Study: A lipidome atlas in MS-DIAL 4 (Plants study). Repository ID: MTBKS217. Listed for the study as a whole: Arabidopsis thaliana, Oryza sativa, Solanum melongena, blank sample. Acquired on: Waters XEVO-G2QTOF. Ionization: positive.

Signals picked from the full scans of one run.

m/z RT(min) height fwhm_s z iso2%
968.918 10.89 4.2e2 5 - -
714.509 10.89 3.8e2 6 - -
1031.753 10.90 8.3e2 6 1 -
1029.764 10.90 5.9e2 3 - -
338.336 10.90 4.9e2 4 - -
217.108 10.90 2.8e2 5 - -
955.902 10.91 1.7e3 6 - -
171.151 10.91 8.0e2 9 - -
978.856 10.91 5.2e2 5 - -
199.174 10.91 4.2e2 6 - -
485.427 10.91 3.6e2 4 - -
418.238 10.91 2.8e2 4 - -
1016.919 10.92 8.0e2 2 - -
770.771 10.92 6.7e2 2 - -
1017.955 10.92 4.1e2 2 - -
1057.947 10.92 3.6e2 4 - -
745.764 10.92 3.1e2 2 - -
392.285 10.92 2.3e3 19 - -
427.380 10.92 1.4e3 9 1 -
890.869 10.92 9.2e2 8 1 -
962.891 10.92 8.5e2 1 - -
968.899 10.92 4.6e2 2 1 -
1261.074 10.92 4.1e2 3 - -
103.115 10.92 3.7e2 9 - -
184.142 10.92 2.7e2 4 - -
1015.936 10.93 7.0e2 5 - -
838.852 10.93 4.1e2 1 - -
139.042 10.93 3.8e2 10 - -
1029.955 10.93 5.7e2 3 - -
891.890 10.93 5.2e2 4 - -
1058.962 10.93 3.5e2 4 - -
798.778 10.93 3.2e2 2 - -
129.066 10.93 3.0e2 6 - -
1029.734 10.93 2.8e2 3 - -
714.525 10.93 2.7e2 2 - -
872.572 10.93 1.1e3 2 - -
251.186 10.93 9.5e2 3 - -
309.237 10.93 3.6e2 2 - -
156.141 10.93 3.3e2 2 - -
139.048 10.93 2.9e2 3 - -
988.923 10.94 2.7e3 9 - -
537.438 10.94 3.3e2 5 - -
990.941 10.94 7.6e2 3 - -
823.785 10.94 7.2e2 2 - -
199.169 10.94 6.6e2 8 - -
393.290 10.95 4.9e2 1 - -
537.446 10.95 3.7e2 4 - -
989.923 10.95 1.9e3 9 - -
130.051 10.95 2.9e2 1 - -
1014.929 10.96 7.6e2 1 - -
712.480 10.96 7.3e2 3 - -
195.126 10.96 6.4e2 3 - -
228.200 10.96 5.4e2 2 - -
1042.961 10.96 5.0e2 4 - -
915.879 10.96 3.5e2 5 - -
158.157 10.96 3.4e2 4 - -
371.317 10.96 5.4e2 7 - -
156.113 10.96 5.0e2 3 - -
838.833 10.97 6.1e2 4 - -
1016.939 10.98 8.3e2 10 - -
937.844 10.98 7.1e2 5 - -
413.269 10.98 6.1e2 6 - -
990.900 10.98 4.4e2 2 - -
894.543 10.98 4.0e2 3 - -
944.905 10.99 1.1e3 9 1 -
1005.763 10.99 9.8e2 5 - -
930.878 10.99 5.9e2 7 - -
536.429 10.99 5.8e2 6 - -
139.121 10.99 5.6e2 2 - -
199.173 10.99 5.1e2 5 - -
921.837 11.00 1.4e3 6 1 39
1029.941 11.00 5.6e2 7 - -
986.903 11.00 5.1e2 7 - -
960.912 11.00 5.0e2 6 - -
241.208 11.00 4.9e2 4 - -
931.897 11.00 4.4e2 6 - -
156.137 11.00 3.5e2 4 - -
338.339 11.01 7.9e2 10 - -
980.893 11.01 6.7e2 2 - -
973.925 11.01 6.6e2 4 - -
1032.954 11.01 5.3e2 7 - -
207.156 11.01 4.2e2 6 - -
838.821 11.01 4.0e2 4 - -
139.127 11.01 2.8e2 5 - -
1015.956 11.02 9.3e2 9 - -
1007.754 11.02 9.1e2 6 - -
813.840 11.02 6.5e2 6 - -
1033.963 11.02 6.2e2 6 - -
619.615 11.02 6.1e2 5 - -
1040.938 11.02 5.3e2 5 - -
987.942 11.02 5.1e2 7 - -
990.935 11.02 4.9e2 6 - -
504.329 11.02 3.6e2 8 - -
938.825 11.02 3.2e2 4 - -
960.959 11.02 2.7e2 3 - -
1014.940 11.03 1.8e3 7 - -
237.173 11.03 2.7e2 5 - -
1086.985 11.05 9.4e2 7 - -
419.314 11.05 7.1e2 10 1 -
1085.961 11.05 5.9e2 9 - -
1025.913 11.05 5.5e2 7 - -
916.786 11.05 4.7e2 7 - -
945.897 11.05 3.8e2 8 - -
932.922 11.05 3.6e2 5 - -
209.080 11.05 2.9e2 7 - -
1045.779 11.06 1.9e3 6 1 15
960.863 11.06 1.1e3 7 - -
955.803 11.06 7.7e2 3 - -
984.912 11.06 6.5e2 5 - -
994.913 11.06 6.4e2 5 - -
1070.990 11.06 5.4e2 9 - -
722.762 11.06 5.3e2 7 - -
975.828 11.06 3.8e2 7 - -
1043.764 11.08 1.4e3 6 1 -
1070.975 11.08 6.1e2 7 - -
968.925 11.08 5.6e2 10 - -
1047.970 11.08 5.4e2 8 - -
536.435 11.08 5.2e2 5 - -
167.038 11.08 4.8e2 7 - -
954.660 11.08 2.8e2 8 - -
1097.014 11.08 2.7e2 7 - -
427.375 11.10 1.1e3 10 1 -
1069.784 11.10 1.0e3 6 1 -
681.629 11.10 4.9e2 7 - -
761.791 11.10 3.2e2 7 - -
1021.940 11.11 2.7e3 6 - -
914.868 11.11 1.5e3 5 1 -
1071.799 11.11 1.3e3 8 1 -
985.871 11.11 1.1e3 7 1 25
199.168 11.11 4.4e2 7 - -
1051.943 11.11 4.3e2 6 - -
536.443 11.13 9.5e2 4 - -
902.879 11.13 3.0e2 8 - -
1010.919 11.16 4.8e2 4 - -
444.410 11.16 4.5e2 7 - -
169.133 11.16 4.1e2 6 - -
171.133 11.16 3.1e2 3 - -
943.899 11.17 8.8e2 9 - -
1096.994 11.17 3.8e2 8 - -
1022.932 11.17 7.5e2 2 - -
485.432 11.17 4.5e2 6 - -
198.160 11.17 3.6e2 3 - -
121.125 11.18 8.0e2 4 - -
139.125 11.18 4.1e2 4 - -
1069.774 11.18 3.9e2 2 - -
688.483 11.18 2.8e2 6 - -
167.034 11.18 8.9e2 2 - -
1048.002 11.18 6.8e2 3 - -
195.124 11.18 6.4e2 17 - -
907.903 11.18 5.4e2 2 - -
156.114 11.18 3.6e2 13 - -
942.893 11.18 1.6e3 9 - -
413.262 11.18 1.0e3 3 - -
128.110 11.18 3.8e2 8 - -
1048.980 11.18 3.4e2 5 - -
922.897 11.18 2.9e2 2 - -
883.824 11.19 9.9e2 4 1 -
139.120 11.19 8.9e2 3 - -
871.578 11.19 7.5e2 10 - -
338.343 11.19 5.4e2 8 - -
193.146 11.19 5.1e2 16 - -
894.888 11.19 5.0e2 2 1 -
156.139 11.19 4.6e2 17 - -
1048.962 11.19 4.3e2 4 - -
551.560 11.19 4.1e2 5 - -
309.228 11.19 2.7e2 4 - -
1007.933 11.20 2.1e3 5 - -
920.901 11.20 1.4e3 5 - -
449.337 11.20 9.1e2 5 - -
205.090 11.20 4.9e2 3 - -
747.768 11.20 3.4e2 3 - -
327.073 11.20 3.0e2 6 - -
420.325 11.20 2.8e2 7 - -
149.022 11.21 1.2e3 6 - -
967.711 11.21 2.9e2 6 - -
919.897 11.22 1.5e3 7 - -
171.150 11.22 1.0e3 15 - -
934.888 11.22 4.7e2 3 - -
746.782 11.22 3.9e2 6 - -
142.125 11.22 3.4e2 4 - -
152.070 11.22 3.3e2 4 - -
171.152 11.23 6.5e2 4 - -
393.290 11.23 6.3e2 2 - -
413.270 11.23 4.9e2 4 - -
942.918 11.23 4.2e2 6 - -
149.928 11.24 1.1e3 4 - -
956.921 11.24 4.4e2 6 - -
552.562 11.24 3.6e2 5 - -
117.092 11.24 2.7e2 4 - -
199.171 11.25 4.9e2 2 - -
747.779 11.25 3.7e2 2 - -
418.243 11.25 2.8e2 7 - -
111.093 11.25 1.1e3 21 - -
128.106 11.25 4.2e2 5 - -
899.791 11.26 4.8e2 3 - -
419.311 11.26 4.8e2 2 - -
746.748 11.27 5.0e2 6 - -
871.607 11.27 4.0e2 2 - -
209.082 11.27 3.4e2 7 - -
427.380 11.27 1.3e3 14 - -
125.110 11.27 4.3e2 6 - -
1237.085 11.28 9.2e2 2 1 -
919.880 11.28 8.9e2 2 - -
195.132 11.28 4.3e2 3 - -
883.839 11.28 4.1e2 2 - -
909.891 11.28 7.7e2 5 1 -
149.026 11.29 1.6e3 6 - -
151.098 11.29 8.4e2 3 - -
171.135 11.29 6.9e2 3 - -
1265.087 11.29 3.6e2 2 - -
129.065 11.29 3.1e2 2 - -
756.552 11.29 2.8e2 2 - -
393.289 11.29 2.7e2 2 - -
413.266 11.29 7.3e2 3 - -
139.125 11.29 5.2e2 2 - -
772.773 11.29 5.2e2 2 - -
187.128 11.29 4.4e2 2 - -
921.877 11.29 3.0e2 1 - -
251.186 11.29 1.0e3 8 - -
279.167 11.29 8.7e2 2 - -
228.199 11.29 5.2e2 2 - -
428.387 11.29 4.3e2 2 - -
450.341 11.30 5.6e2 4 - -
1263.096 11.30 4.3e2 3 1 -
444.404 11.30 4.1e2 2 - -
207.152 11.30 5.0e2 2 - -
261.147 11.31 5.7e2 1 - -
893.875 11.31 5.0e2 2 - -
190.959 11.32 1.4e3 39 - -
536.448 11.32 6.8e2 5 - -
995.951 11.32 4.3e2 3 - -
968.933 11.32 2.8e2 2 - -
279.160 11.32 1.3e3 22 - -
994.929 11.32 3.5e2 5 - -
881.869 11.33 6.8e2 1 - -
996.918 11.33 4.0e2 2 - -
880.894 11.33 5.8e2 2 - -
853.832 11.33 4.8e2 2 - -
182.190 11.33 3.9e2 1 - -
207.152 11.33 3.1e2 2 - -
139.050 11.33 2.7e2 1 - -
449.341 11.33 8.8e2 3 - -
371.312 11.33 6.2e2 1 - -
103.112 11.33 3.3e2 5 - -
872.583 11.34 6.8e2 5 - -
338.344 11.34 4.5e2 3 1 -
879.892 11.34 3.9e2 2 - -
969.940 11.34 3.8e2 1 1 -
690.495 11.34 3.7e2 4 - -
118.085 11.34 3.4e2 3 - -
393.290 11.34 3.6e2 3 - -
262.050 11.34 3.6e2 3 - -
199.170 11.35 6.8e2 2 - -
125.108 11.35 6.2e2 8 - -
852.839 11.35 4.1e2 2 - -
714.502 11.35 3.3e2 2 - -
418.248 11.35 2.7e2 2 - -
450.355 11.35 7.8e2 12 - -
139.046 11.35 5.7e2 1 - -
195.122 11.35 4.4e2 4 - -
188.958 11.36 1.2e3 3 - -
401.218 11.36 3.2e2 2 - -
158.156 11.36 2.9e2 6 - -
871.563 11.36 7.6e2 4 - -
1023.958 11.36 3.0e2 2 - -
327.084 11.37 5.9e2 1 - -
157.100 11.37 5.3e2 1 - -
881.895 11.37 5.2e2 3 - -
371.319 11.37 4.9e2 2 - -
169.138 11.37 2.9e2 2 - -
419.314 11.37 8.0e2 6 - -
536.438 11.37 5.8e2 11 - -
444.402 11.37 3.0e2 2 - -
280.158 11.37 2.9e2 6 - -
167.034 11.37 6.0e2 13 - -
436.338 11.37 4.6e2 2 - -
171.132 11.37 4.2e2 2 - -
209.083 11.37 3.2e2 2 - -
284.295 11.37 2.9e2 2 - -
984.944 11.38 7.9e2 8 - -
241.203 11.38 4.1e2 1 - -
139.127 11.38 3.2e2 2 - -
982.932 11.38 2.5e3 6 - -
427.378 11.38 1.3e3 11 - -
279.158 11.38 1.2e3 5 - -
338.338 11.38 5.2e2 6 - -
199.164 11.38 3.5e2 2 - -
418.242 11.38 2.8e2 4 - -
121.126 11.39 8.8e2 3 - -
198.157 11.39 5.4e2 2 - -
981.766 11.39 3.6e2 1 - -
948.901 11.40 2.7e2 3 - -
933.923 11.41 1.1e3 2 - -
895.878 11.42 8.6e2 3 - -
897.854 11.42 7.2e2 3 - -
895.917 11.42 4.5e2 3 - -
1057.790 11.42 4.0e2 4 - -
1017.938 11.42 3.4e2 6 - -
934.918 11.42 1.9e3 7 - -
983.933 11.42 1.7e3 7 - -
871.582 11.42 1.2e3 4 - -
636.645 11.42 4.6e2 8 - -
984.785 11.42 3.4e2 4 - -
948.922 11.42 3.3e2 5 1 -
142.123 11.42 3.1e2 9 - -
620.621 11.42 2.7e2 8 - -
933.911 11.43 1.5e3 7 - -
968.921 11.43 1.1e3 6 - -
199.180 11.43 6.0e2 4 - -
990.944 11.43 4.3e2 8 - -
963.920 11.43 3.6e2 3 - -
1051.930 11.43 3.4e2 8 - -
964.906 11.43 3.2e2 6 - -
1008.964 11.43 2.8e2 5 - -
309.232 11.43 2.8e2 5 - -
251.190 11.44 1.0e3 8 - -
921.917 11.44 8.4e2 5 1 -
983.769 11.44 5.9e2 5 - -
898.845 11.44 5.7e2 8 - -
199.168 11.44 5.7e2 5 - -
237.168 11.44 3.8e2 5 - -
1018.953 11.44 3.7e2 6 - -
420.320 11.44 3.5e2 9 - -
982.765 11.44 3.4e2 5 - -
942.897 11.45 2.3e3 7 1 -
149.024 11.45 1.4e3 17 - -
968.912 11.45 1.1e3 7 1 -
1088.998 11.45 7.9e2 6 1 -
118.088 11.45 7.9e2 2 - -
1087.985 11.45 7.2e2 6 - -
185.150 11.45 3.0e2 4 - -
959.930 11.47 9.9e2 8 - -
428.374 11.47 5.1e2 5 - -
871.605 11.47 4.5e2 4 - -
962.939 11.47 3.7e2 5 - -
139.120 11.47 3.0e2 6 - -
924.851 11.47 2.9e2 4 - -
156.138 11.47 4.4e2 5 - -
893.542 11.47 3.8e2 12 - -
962.918 11.47 3.2e2 8 - -
1033.783 11.47 2.8e2 3 - -
919.814 11.47 2.8e2 6 - -
960.940 11.49 1.4e3 6 - -
1138.801 11.49 6.4e2 2 - -
419.326 11.49 3.0e2 5 - -
1009.781 11.50 6.3e2 3 - -
1049.998 11.50 3.9e2 7 - -
139.125 11.50 4.3e2 7 - -
1007.762 11.50 4.2e2 2 - -
444.398 11.50 3.0e2 3 - -
241.211 11.51 3.1e2 2 - -
946.914 11.51 2.9e2 4 - -
163.133 11.51 2.8e2 6 - -
103.112 11.51 5.9e2 3 - -
193.143 11.51 3.3e2 4 - -
444.413 11.51 3.1e2 5 - -
1017.957 11.51 4.7e2 5 - -
1033.761 11.51 3.5e2 1 - -
149.027 11.52 1.7e3 3 - -
151.098 11.52 9.2e2 4 - -
413.270 11.52 6.4e2 4 - -
450.366 11.52 3.0e2 2 - -
185.122 11.52 2.7e2 2 - -
142.122 11.52 2.7e2 4 - -
1016.952 11.53 7.2e2 3 - -
156.114 11.53 5.0e2 3 - -
121.123 11.53 1.1e3 5 - -
139.043 11.53 7.2e2 1 - -
103.115 11.53 3.6e2 2 - -
450.344 11.54 6.2e2 2 - -
198.999 11.54 4.5e2 2 - -
944.911 11.54 9.7e2 9 - -
893.865 11.54 7.8e2 3 - -
226.188 11.54 3.8e2 2 - -
228.194 11.55 6.4e2 2 - -
419.315 11.55 4.9e2 6 - -
156.144 11.55 3.9e2 2 - -
170.157 11.55 2.7e2 3 - -
946.932 11.55 5.4e2 3 - -
444.406 11.55 4.9e2 11 1 -
401.216 11.55 2.9e2 2 - -
251.186 11.55 8.8e2 2 - -
167.030 11.55 6.6e2 2 - -
867.868 11.55 4.3e2 2 - -
156.112 11.55 4.2e2 3 - -
945.892 11.55 3.8e2 2 - -
1044.976 11.56 5.2e2 3 - -
371.315 11.56 4.7e2 4 - -
107.968 11.56 2.7e2 3 - -
944.904 11.56 1.0e3 4 - -
420.323 11.56 2.8e2 2 - -
436.343 11.57 5.0e2 3 - -
428.387 11.57 4.1e2 5 - -
127.088 11.57 3.2e2 1 - -
414.272 11.57 2.7e2 1 - -
147.932 11.57 1.2e3 3 - -
139.117 11.57 3.3e2 2 - -
279.163 11.58 9.8e2 2 - -
945.918 11.58 7.4e2 4 1 -
157.134 11.58 2.7e2 6 - -
